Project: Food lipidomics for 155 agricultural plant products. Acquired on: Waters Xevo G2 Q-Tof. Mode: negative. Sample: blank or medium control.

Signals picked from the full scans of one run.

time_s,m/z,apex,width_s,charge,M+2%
689,245.947,1.4e2,2,-,-
689,199.807,4.1e2,4,-,-
689,221.845,4.0e2,2,-,-
689,182.831,3.2e2,1,-,-
689,122.035,1.6e2,2,-,-
690,134.035,3.8e2,2,-,-
690,121.029,1.7e2,2,-,-
690,195.811,4.7e2,3,-,-
690,142.881,2.7e2,2,-,-
690,107.025,4.1e2,2,-,-
690,100.933,4.1e2,2,-,-
690,187.945,2.8e2,1,-,-
690,695.476,1.5e2,1,-,-
691,485.283,3.2e2,2,-,-
691,197.813,3.2e2,2,-,-
691,188.940,1.2e2,2,-,-
691,201.954,2.8e2,2,-,-
691,148.051,1.3e2,2,-,-
692,142.883,4.5e2,2,-,-
692,139.007,3.6e2,1,-,-
692,162.843,3.4e2,2,-,-
692,324.966,1.4e2,2,-,-
692,136.049,2.3e2,1,-,-
692,106.039,2.9e2,2,-,-
692,213.121,1.6e2,3,-,-
692,219.844,4.3e2,1,-,-
693,121.042,2.1e2,5,-,-
693,144.882,5.3e2,4,-,-
693,119.945,4.2e2,2,-,-
693,100.932,3.4e2,3,-,-
693,141.024,2.0e2,2,-,-
693,221.840,4.7e2,2,-,-
694,106.043,2.4e2,1,-,-
694,320.717,5.2e2,9,-,-
694,221.846,4.6e2,2,-,-
694,139.007,2.2e2,2,-,-
694,189.867,1.4e2,1,-,-
694,286.752,1.3e2,3,-,-
695,134.039,3.8e2,2,-,-
695,146.877,1.7e2,3,-,-
